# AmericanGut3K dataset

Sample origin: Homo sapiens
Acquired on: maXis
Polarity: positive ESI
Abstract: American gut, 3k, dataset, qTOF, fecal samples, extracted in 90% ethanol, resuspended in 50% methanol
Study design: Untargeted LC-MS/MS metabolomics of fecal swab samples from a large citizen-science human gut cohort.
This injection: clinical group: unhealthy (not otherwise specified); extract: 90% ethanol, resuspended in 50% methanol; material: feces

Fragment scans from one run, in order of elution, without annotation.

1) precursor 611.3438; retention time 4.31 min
|ProductMz|Intensity|
|:-:|:-:|
|148.081|503|
|150.090|1923|
|166.088|600|
|168.101|5361|
|194.089|527|
|233.163|665|
|234.169|560|
|273.156|608|
|275.178|2457|
|291.171|1816|
|292.169|689|
|293.186|10000|
|294.188|1152|
|608.308|657|
|609.332|827|
|611.349|5581|

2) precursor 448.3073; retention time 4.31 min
|ProductMz|Intensity|
|:-:|:-:|
|125.092|528|
|149.032|830|
|173.098|585|
|193.054|1132|
|194.046|585|
|225.130|679|
|227.124|604|
|237.076|1510|
|303.187|660|
|309.110|641|
|348.187|623|
|371.129|811|
|385.093|1792|
|401.130|641|
|419.839|660|
|429.119|1245|
|435.988|623|
|448.305|10000|

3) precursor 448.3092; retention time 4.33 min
|ProductMz|Intensity|
|:-:|:-:|
|108.043|1133|
|123.039|1077|
|163.108|878|
|181.105|878|
|221.068|963|
|237.074|1161|
|237.929|935|
|258.187|1020|
|271.203|963|
|313.882|1133|
|330.060|1218|
|339.078|935|
|346.235|935|
|356.082|991|
|367.174|850|
|442.188|935|
|446.287|906|
|448.306|10000|

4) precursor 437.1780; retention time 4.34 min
|ProductMz|Intensity|
|:-:|:-:|
|93.066|1004|
|125.074|807|
|175.110|1240|
|198.141|866|
|235.134|3386|
|257.191|1201|
|365.286|1318|
|377.151|2224|
|377.183|847|
|378.161|827|
|381.283|1102|
|383.298|1693|
|384.291|906|
|401.302|827|
|402.304|847|
|405.203|984|
|435.237|827|
|437.182|10000|

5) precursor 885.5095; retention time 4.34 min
|ProductMz|Intensity|
|:-:|:-:|
|301.151|1743|
|343.161|3718|
|344.167|1230|
|369.105|1051|
|488.308|1154|
|510.260|1512|
|577.283|1051|
|633.336|2307|
|634.326|2539|
|635.348|3462|
|642.361|1025|
|649.273|1051|
|760.422|3411|
|761.432|1769|
|881.484|1102|
|882.408|1025|
|883.496|3257|
|885.510|10000|

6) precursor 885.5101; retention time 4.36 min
|ProductMz|Intensity|
|:-:|:-:|
|206.117|750|
|303.173|1000|
|313.160|1096|
|343.170|1115|
|389.258|750|
|502.293|789|
|508.969|750|
|509.254|1019|
|517.320|923|
|634.324|769|
|635.341|1827|
|757.410|1270|
|760.427|1808|
|761.432|1000|
|780.475|769|
|883.386|769|
|883.496|3384|
|885.513|10000|

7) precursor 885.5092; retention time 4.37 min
|ProductMz|Intensity|
|:-:|:-:|
|180.101|1054|
|254.205|1054|
|343.163|2313|
|406.676|925|
|441.136|1157|
|453.655|951|
|498.053|1080|
|510.274|1516|
|517.321|1208|
|633.333|1980|
|635.341|3059|
|709.285|1182|
|760.422|1465|
|761.427|1182|
|854.500|1182|
|883.396|1285|
|883.488|4165|
|885.517|10000|

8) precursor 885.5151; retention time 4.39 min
|ProductMz|Intensity|
|:-:|:-:|
|313.188|759|
|343.160|2617|
|344.170|823|
|391.221|739|
|435.206|801|
|468.247|801|
|510.259|907|
|561.322|1140|
|636.341|970|
|695.302|717|
|742.402|781|
|743.559|739|
|760.438|1709|
|761.397|844|
|761.442|1287|
|882.471|886|
|883.506|5020|
|885.515|10000|

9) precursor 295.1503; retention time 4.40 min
|ProductMz|Intensity|
|:-:|:-:|
|83.008|829|
|95.079|1114|
|109.103|907|
|125.003|674|
|147.113|699|
|158.013|596|
|169.092|725|
|175.111|596|
|202.123|725|
|215.159|622|
|219.077|622|
|233.098|855|
|236.078|829|
|247.138|777|
|249.138|674|
|275.203|777|
|293.209|648|
|295.154|10000|

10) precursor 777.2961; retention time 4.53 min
|ProductMz|Intensity|
|:-:|:-:|
|146.063|1118|
|228.201|859|
|255.162|974|
|350.160|945|
|364.228|1175|
|403.217|974|
|470.254|917|
|499.272|888|
|517.205|945|
|570.290|1433|
|654.298|974|
|678.800|1060|
|757.367|1289|
|760.900|917|
|774.260|1003|
|775.395|1089|
|775.451|1204|
|777.294|10000|

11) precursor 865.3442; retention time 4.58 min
|ProductMz|Intensity|
|:-:|:-:|
|193.046|1592|
|229.147|1411|
|356.667|1171|
|369.109|1411|
|375.208|1171|
|385.089|1292|
|386.101|2072|
|417.153|1081|
|429.124|1021|
|432.136|1201|
|487.210|1051|
|528.344|1442|
|574.769|1051|
|694.309|1171|
|709.352|1171|
|790.593|1201|
|845.291|1081|
|865.346|10000|

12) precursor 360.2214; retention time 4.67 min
|ProductMz|Intensity|
|:-:|:-:|
|77.036|1413|
|79.053|1902|
|95.084|3043|
|120.924|1250|
|121.097|2174|
|149.061|1142|
|161.133|2880|
|167.072|1521|
|178.943|1576|
|213.163|2500|
|229.137|1304|
|251.036|1250|
|256.231|1739|
|290.219|1468|
|301.168|1631|
|319.018|1304|
|341.245|1196|
|360.224|10000|

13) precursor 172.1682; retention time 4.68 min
|ProductMz|Intensity|
|:-:|:-:|
|131.935|509|
|135.113|463|
|139.068|741|
|139.112|741|
|149.939|787|
|167.947|555|
|172.168|10000|

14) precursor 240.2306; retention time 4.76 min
|ProductMz|Intensity|
|:-:|:-:|
|121.097|876|
|160.943|544|
|162.094|574|
|213.042|725|
|218.034|665|
|223.173|906|
|240.230|10000|

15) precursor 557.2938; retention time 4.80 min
|ProductMz|Intensity|
|:-:|:-:|
|133.088|840|
|175.136|1904|
|235.038|952|
|262.107|897|
|291.213|869|
|323.230|980|
|327.142|1008|
|483.342|1093|
|495.245|1876|
|497.308|869|
|520.271|1036|
|524.290|897|
|533.366|1064|
|541.396|2017|
|554.991|869|
|555.334|1232|
|555.523|869|
|557.294|10000|

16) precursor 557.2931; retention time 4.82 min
|ProductMz|Intensity|
|:-:|:-:|
|161.103|485|
|205.060|518|
|215.133|703|
|236.122|485|
|243.151|569|
|283.181|518|
|291.212|518|
|328.202|535|
|356.162|635|
|360.153|535|
|371.265|552|
|407.237|569|
|438.089|535|
|527.775|518|
|554.293|569|
|555.175|535|
|555.304|1037|
|557.291|10000|

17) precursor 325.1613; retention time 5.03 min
|ProductMz|Intensity|
|:-:|:-:|
|84.079|922|
|98.981|1775|
|105.069|1024|
|123.118|3071|
|125.099|1126|
|138.027|614|
|147.072|1262|
|163.113|922|
|163.153|785|
|183.137|785|
|191.037|887|
|205.142|887|
|265.134|1604|
|282.016|717|
|288.059|546|
|310.243|682|
|323.182|4197|
|325.164|10000|

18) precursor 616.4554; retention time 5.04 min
|ProductMz|Intensity|
|:-:|:-:|
|227.927|6523|
|245.934|9951|
|246.919|4741|
|247.933|4788|
|269.934|5024|
|287.952|5679|
|289.945|5024|
|290.925|6011|
|331.954|4788|
|353.956|5962|
|393.967|6104|
|413.975|8403|
|455.991|6479|
|475.994|7793|
|477.987|5493|
|540.006|10000|
|558.021|4272|
|613.300|5493|

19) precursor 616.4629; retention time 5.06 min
|ProductMz|Intensity|
|:-:|:-:|
|117.089|4631|
|175.132|6157|
|243.943|6997|
|244.927|3989|
|245.937|10000|
|246.922|4680|
|247.934|6255|
|267.942|5024|
|287.949|4138|
|288.929|5073|
|289.946|5322|
|351.962|5073|
|373.964|4138|
|391.968|3892|
|393.973|5269|
|413.979|4878|
|539.999|8276|
|616.455|8569|

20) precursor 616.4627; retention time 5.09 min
|ProductMz|Intensity|
|:-:|:-:|
|212.915|3064|
|227.924|3569|
|245.935|10000|
|246.921|5825|
|247.929|3872|
|248.916|4412|
|267.941|4849|
|274.926|4209|
|287.946|6768|
|296.935|3604|
|329.958|6465|
|331.952|4983|
|393.968|4443|
|475.995|4443|
|540.009|4309|
|558.019|6567|
|599.438|3232|
|616.455|5186|

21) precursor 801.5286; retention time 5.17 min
|ProductMz|Intensity|
|:-:|:-:|
|309.257|1175|
|355.260|1205|
|373.274|1981|
|374.275|434|
|391.283|4026|
|392.285|1033|
|408.312|1786|
|409.313|674|
|411.250|5156|
|412.253|1445|
|413.266|10000|
|414.270|2306|
|801.526|537|

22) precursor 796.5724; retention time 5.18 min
|ProductMz|Intensity|
|:-:|:-:|
|309.257|2023|
|325.252|1945|
|355.263|2805|
|356.267|905|
|371.256|4951|
|372.260|1410|
|373.272|4407|
|374.276|1039|
|389.268|3289|
|391.283|7881|
|392.288|1718|
|406.295|5762|
|407.299|1212|
|408.309|2898|
|409.314|912|
|411.251|10000|
|412.251|1958|
|413.265|3821|

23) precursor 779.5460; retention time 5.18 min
|ProductMz|Intensity|
|:-:|:-:|
|145.100|779|
|245.155|426|
|309.256|3406|
|310.261|708|
|319.242|422|
|325.253|1346|
|337.252|820|
|353.248|843|
|355.262|3977|
|356.265|949|
|371.257|3618|
|372.261|792|
|373.274|4949|
|374.276|1199|
|389.269|3054|
|390.271|801|
|391.284|10000|
|392.287|2524|

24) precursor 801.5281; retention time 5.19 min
|ProductMz|Intensity|
|:-:|:-:|
|373.273|412|
|391.283|633|
|411.249|10000|
|412.253|2854|
|413.266|3479|
|414.270|752|
|799.513|434|
|801.528|578|

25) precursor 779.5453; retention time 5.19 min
|ProductMz|Intensity|
|:-:|:-:|
|147.117|732|
|199.146|654|
|215.180|511|
|309.258|1958|
|325.256|4170|
|326.256|837|
|337.251|714|
|353.249|1630|
|355.263|3271|
|356.266|782|
|371.258|10000|
|372.262|2739|
|373.271|3081|
|374.276|899|
|389.269|8262|
|390.273|2490|
|391.282|4907|
|392.285|833|

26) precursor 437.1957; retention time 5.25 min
|ProductMz|Intensity|
|:-:|:-:|
|81.072|633|
|147.115|611|
|157.166|677|
|194.081|677|
|201.785|721|
|203.178|1005|
|249.155|633|
|251.170|699|
|357.154|633|
|371.092|764|
|373.131|939|
|374.257|786|
|389.108|721|
|407.121|808|
|412.134|939|
|430.153|633|
|432.162|895|
|437.193|10000|

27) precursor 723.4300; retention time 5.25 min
|ProductMz|Intensity|
|:-:|:-:|
|131.083|572|
|337.240|409|
|411.250|10000|
|412.254|2141|
|413.265|1691|
|437.199|507|

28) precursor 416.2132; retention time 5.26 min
|ProductMz|Intensity|
|:-:|:-:|
|99.043|489|
|119.064|635|
|119.084|10000|
|120.085|1222|
|129.052|545|
|135.080|1027|
|136.080|419|
|281.141|524|

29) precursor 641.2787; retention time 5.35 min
|ProductMz|Intensity|
|:-:|:-:|
|133.099|511|
|199.147|798|
|200.147|356|
|213.165|350|
|259.167|873|
|341.167|546|
|399.214|322|
|401.190|310|
|520.256|316|
|521.237|408|
|522.234|620|
|558.056|327|
|579.273|350|
|581.258|1436|
|582.263|333|
|639.237|339|
|639.299|4309|
|641.281|10000|

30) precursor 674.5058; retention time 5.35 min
|ProductMz|Intensity|
|:-:|:-:|
|117.090|2793|
|118.095|1276|
|175.131|2966|
|235.179|1414|
|243.153|1483|
|291.217|1379|
|321.159|1241|
|330.214|2656|
|357.148|2690|
|428.909|1310|
|471.278|1310|
|496.258|1207|
|573.330|1345|
|657.473|2517|
|658.472|2207|
|671.329|1414|
|671.409|1621|
|674.509|10000|

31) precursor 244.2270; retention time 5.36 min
|ProductMz|Intensity|
|:-:|:-:|
|86.058|336|
|87.042|474|
|175.075|520|
|183.169|489|
|184.209|994|
|202.219|2111|
|226.218|352|
|227.196|1467|
|228.202|245|
|242.282|275|
|244.229|10000|

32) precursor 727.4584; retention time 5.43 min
|ProductMz|Intensity|
|:-:|:-:|
|335.215|795|
|357.278|989|
|358.284|547|
|413.265|1901|
|415.283|10000|
|416.283|2617|
|425.223|401|
|433.296|2107|
|434.300|643|
|665.310|558|
|724.308|461|
|725.333|1766|
|727.455|449|

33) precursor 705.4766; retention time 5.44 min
|ProductMz|Intensity|
|:-:|:-:|
|195.137|435|
|247.168|430|
|337.254|641|
|339.264|660|
|355.261|1953|
|356.265|568|
|357.279|10000|
|358.282|1962|
|373.272|2100|
|374.277|890|
|375.288|614|

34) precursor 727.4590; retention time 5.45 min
|ProductMz|Intensity|
|:-:|:-:|
|335.218|618|
|357.275|1261|
|358.272|479|
|413.266|7129|
|414.269|1357|
|415.279|10000|
|416.288|2510|
|433.289|1285|
|724.321|643|
|724.358|454|
|725.332|976|

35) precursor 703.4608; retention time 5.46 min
|ProductMz|Intensity|
|:-:|:-:|
|119.083|589|
|135.118|938|
|147.115|653|
|173.135|515|
|247.170|791|
|261.185|533|
|319.244|603|
|321.258|529|
|337.252|4016|
|338.255|1090|
|339.259|561|
|355.262|9058|
|356.267|2612|
|357.278|10000|
|358.283|2612|
|373.271|8711|
|374.275|2318|
|375.277|676|

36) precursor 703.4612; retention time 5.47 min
|ProductMz|Intensity|
|:-:|:-:|
|121.100|982|
|133.099|953|
|135.115|451|
|195.140|503|
|215.174|541|
|221.153|674|
|241.194|522|
|247.168|996|
|321.259|536|
|337.254|3601|
|355.262|8828|
|356.266|2832|
|357.277|10000|
|358.281|2534|
|371.157|465|
|373.273|8350|
|374.274|2012|
|375.286|688|

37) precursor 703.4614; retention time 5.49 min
|ProductMz|Intensity|
|:-:|:-:|
|133.097|468|
|147.117|920|
|189.126|648|
|195.140|605|
|201.163|806|
|235.169|507|
|261.185|588|
|337.251|2374|
|339.269|637|
|341.198|490|
|345.205|724|
|355.263|10000|
|356.269|1476|
|357.152|523|
|357.279|6836|
|358.281|1220|
|373.275|6919|
|374.275|1606|

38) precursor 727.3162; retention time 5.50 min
|ProductMz|Intensity|
|:-:|:-:|
|169.100|970|
|182.110|626|
|213.164|613|
|225.162|1686|
|285.185|932|
|358.283|804|
|413.268|10000|
|414.271|2439|
|415.279|3728|
|416.285|1277|
|433.291|996|
|605.299|613|
|607.283|856|
|665.320|1265|
|666.333|1431|
|667.299|1980|
|725.332|4111|
|727.313|7305|

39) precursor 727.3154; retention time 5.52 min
|ProductMz|Intensity|
|:-:|:-:|
|95.087|623|
|143.079|839|
|160.121|686|
|225.163|1715|
|339.251|635|
|357.269|801|
|413.269|10000|
|414.269|1360|
|415.283|2058|
|547.256|610|
|605.301|928|
|607.268|1309|
|665.274|775|
|665.321|1296|
|667.300|2756|
|668.292|775|
|725.337|5146|
|727.320|7588|

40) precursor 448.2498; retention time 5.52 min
|ProductMz|Intensity|
|:-:|:-:|
|107.076|1031|
|115.053|1125|
|146.033|1282|
|249.184|2344|
|277.003|1312|
|332.188|1063|
|369.235|1250|
|383.159|1063|
|401.170|1531|
|402.257|1781|
|419.177|3687|
|421.139|2312|
|426.134|2656|
|437.186|1594|
|443.212|1094|
|444.104|1375|
|444.151|1312|
|448.249|10000|

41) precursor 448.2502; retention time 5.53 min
|ProductMz|Intensity|
|:-:|:-:|
|131.015|1289|
|192.027|1490|
|217.115|1089|
|287.123|1175|
|327.346|1318|
|383.094|1175|
|401.164|1175|
|403.125|1089|
|405.155|1346|
|412.659|1433|
|419.181|1948|
|420.177|1175|
|421.127|2837|
|426.158|2063|
|428.176|1461|
|437.190|2893|
|444.153|1318|
|448.252|10000|

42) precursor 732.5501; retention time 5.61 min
|ProductMz|Intensity|
|:-:|:-:|
|113.055|1724|
|119.047|1871|
|131.061|2020|
|171.116|3203|
|175.134|2463|
|189.107|1724|
|233.180|1774|
|285.167|1724|
|297.184|2463|
|355.269|2020|
|371.215|2069|
|373.143|1774|
|583.160|2118|
|627.334|3005|
|657.327|2463|
|715.535|2020|
|729.313|1774|
|732.551|10000|

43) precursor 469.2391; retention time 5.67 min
|ProductMz|Intensity|
|:-:|:-:|
|91.052|984|
|107.084|1077|
|133.100|1046|
|156.080|1169|
|187.020|984|
|191.174|1938|
|203.179|1661|
|205.107|1046|
|209.189|984|
|213.130|984|
|215.184|1108|
|230.205|954|
|233.155|1077|
|404.205|984|
|407.236|1323|
|409.214|1384|
|415.193|1354|
|469.236|10000|

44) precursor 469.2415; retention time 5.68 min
|ProductMz|Intensity|
|:-:|:-:|
|97.063|1475|
|107.084|1250|
|135.116|1859|
|149.096|1538|
|149.130|1186|
|151.110|1603|
|174.021|1089|
|177.053|1635|
|203.118|1089|
|203.180|1538|
|204.032|1058|
|207.172|1089|
|353.161|1635|
|356.217|1571|
|451.300|1315|
|467.257|1089|
|467.322|1315|
|469.239|10000|

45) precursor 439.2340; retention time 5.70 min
|ProductMz|Intensity|
|:-:|:-:|
|89.060|891|
|131.082|745|
|155.009|673|
|165.098|745|
|177.164|2255|
|187.152|637|
|189.091|600|
|191.185|909|
|193.104|654|
|201.164|728|
|283.293|745|
|317.207|1036|
|319.177|1309|
|377.224|891|
|379.215|4092|
|436.336|728|
|437.249|2817|
|439.231|10000|

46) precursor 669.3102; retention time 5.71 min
|ProductMz|Intensity|
|:-:|:-:|
|101.058|727|
|323.213|739|
|359.226|1780|
|427.234|739|
|429.220|752|
|489.246|777|
|547.290|1428|
|548.290|764|
|549.164|789|
|549.276|1003|
|607.306|2520|
|609.292|1792|
|610.286|1466|
|650.228|952|
|651.219|927|
|652.221|865|
|667.333|9839|
|669.314|10000|

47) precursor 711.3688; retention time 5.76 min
|ProductMz|Intensity|
|:-:|:-:|
|221.127|1031|
|271.143|1086|
|303.140|1226|
|349.173|2981|
|371.162|10000|
|372.162|1755|
|381.277|1058|
|385.179|6602|
|386.184|1170|
|389.178|1198|
|403.183|1782|
|405.178|1532|
|606.163|1337|
|649.299|1003|
|708.383|1226|
|708.450|1058|
|709.325|2173|
|709.819|1031|

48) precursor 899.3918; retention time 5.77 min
|ProductMz|Intensity|
|:-:|:-:|
|156.101|720|
|157.101|996|
|161.060|682|
|207.121|1070|
|211.149|1199|
|277.196|1292|
|337.217|1512|
|397.238|682|
|477.270|1125|
|599.288|720|
|659.307|738|
|780.353|664|
|839.382|1678|
|840.378|2233|
|841.370|996|
|895.429|720|
|897.414|3191|
|899.393|10000|

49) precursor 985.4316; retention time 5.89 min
|ProductMz|Intensity|
|:-:|:-:|
|157.099|642|
|169.104|709|
|181.104|1064|
|253.160|591|
|317.180|608|
|623.308|861|
|625.311|693|
|803.380|676|
|804.427|659|
|811.542|642|
|865.418|625|
|923.435|895|
|925.284|828|
|925.397|1621|
|966.589|625|
|983.365|861|
|983.445|6538|
|985.429|10000|

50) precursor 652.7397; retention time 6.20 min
|ProductMz|Intensity|
|:-:|:-:|
|87.043|2306|
|89.058|10000|
|121.065|1718|
|133.085|8364|
|144.076|2698|
|166.089|1697|
|177.111|5234|
|210.116|1914|
|221.138|1528|
|247.205|1805|
|291.233|2367|
|407.206|2266|
|451.228|2683|
|495.260|1825|
|647.059|1677|
|650.747|3604|
|651.085|4268|
|652.735|8325|

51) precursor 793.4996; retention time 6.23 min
|ProductMz|Intensity|
|:-:|:-:|
|87.043|532|
|89.058|1988|
|121.064|440|
|133.084|2590|
|175.095|432|
|177.111|1829|
|199.125|712|
|221.137|914|
|243.151|650|
|247.206|873|
|265.163|854|
|291.231|1003|
|782.486|660|
|782.984|521|
|789.529|644|
|790.018|657|
|790.999|10000|
|791.501|8492|

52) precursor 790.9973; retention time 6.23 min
|ProductMz|Intensity|
|:-:|:-:|
|87.043|1208|
|89.058|3325|
|121.064|2030|
|124.079|850|
|131.069|1015|
|133.085|5796|
|175.095|759|
|177.112|3247|
|221.139|1481|
|247.206|1858|
|265.165|679|
|291.233|1516|
|407.206|1160|
|451.226|753|
|780.508|814|
|788.521|6064|
|789.024|4832|
|791.000|10000|

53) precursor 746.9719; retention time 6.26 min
|ProductMz|Intensity|
|:-:|:-:|
|85.100|579|
|87.042|657|
|89.059|2103|
|121.063|601|
|133.085|2727|
|177.112|1968|
|199.125|679|
|221.138|1024|
|243.151|591|
|247.205|956|
|265.165|643|
|291.230|1553|
|735.985|627|
|736.490|644|
|738.459|850|
|744.495|3694|
|744.995|3232|
|746.973|10000|

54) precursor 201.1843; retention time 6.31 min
|ProductMz|Intensity|
|:-:|:-:|
|81.068|331|
|82.068|365|
|86.101|331|
|89.057|2615|
|90.062|263|
|95.088|399|
|97.098|434|
|103.075|1713|
|117.089|1073|
|118.094|365|
|125.094|365|
|131.106|936|
|145.132|434|
|149.114|320|
|163.157|411|
|183.175|240|
|191.164|240|
|201.183|10000|

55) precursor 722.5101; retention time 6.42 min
|ProductMz|Intensity|
|:-:|:-:|
|87.043|413|
|89.058|1434|
|121.065|319|
|133.084|1418|
|147.080|424|
|165.090|499|
|177.112|898|
|247.204|780|
|291.229|995|
|485.288|311|
|605.333|509|
|643.375|330|
|665.351|855|
|666.357|367|
|705.482|1190|
|706.491|566|
|719.485|568|
|722.505|10000|

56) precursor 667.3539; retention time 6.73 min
|ProductMz|Intensity|
|:-:|:-:|
|85.064|1343|
|87.042|1583|
|89.060|2303|
|119.084|1392|
|124.079|1606|
|177.114|1750|
|242.284|1392|
|321.239|2398|
|367.257|1367|
|427.282|2159|
|487.310|3165|
|488.296|1943|
|547.322|4916|
|548.329|3021|
|605.362|3262|
|607.347|4749|
|664.370|1606|
|665.389|10000|

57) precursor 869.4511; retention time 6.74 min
|ProductMz|Intensity|
|:-:|:-:|
|89.059|1002|
|118.071|951|
|129.068|917|
|133.100|1019|
|161.131|1171|
|629.372|968|
|689.392|1205|
|749.406|934|
|753.430|849|
|809.427|1104|
|810.448|1782|
|812.448|849|
|866.473|1086|
|866.571|1155|
|867.464|1919|
|867.559|883|
|867.593|968|
|869.454|10000|

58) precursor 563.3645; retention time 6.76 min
|ProductMz|Intensity|
|:-:|:-:|
|80.053|1240|
|89.058|3220|
|121.101|1120|
|124.081|1620|
|133.085|2400|
|135.078|1120|
|144.078|1541|
|155.097|1240|
|177.112|4460|
|232.130|1140|
|259.241|1460|
|552.869|1240|
|560.313|1300|
|560.374|1460|
|560.887|2120|
|561.331|1639|
|561.393|2981|
|563.361|10000|

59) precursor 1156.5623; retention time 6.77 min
|ProductMz|Intensity|
|:-:|:-:|
|177.113|787|
|231.117|804|
|675.375|1312|
|676.406|1049|
|855.461|1433|
|915.478|1888|
|974.511|1014|
|975.488|1381|
|976.487|1643|
|1035.531|1800|
|1036.508|839|
|1095.535|2115|
|1096.557|1539|
|1097.544|1399|
|1152.564|1521|
|1153.578|9842|
|1154.580|5542|
|1156.566|10000|

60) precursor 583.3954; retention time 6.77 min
|ProductMz|Intensity|
|:-:|:-:|
|89.059|856|
|133.084|1013|
|177.115|519|
|325.272|562|
|401.264|944|
|461.283|1219|
|462.286|837|
|521.304|1506|
|522.308|762|
|571.890|587|
|574.388|600|
|581.234|425|
|581.330|10000|
|583.402|587|
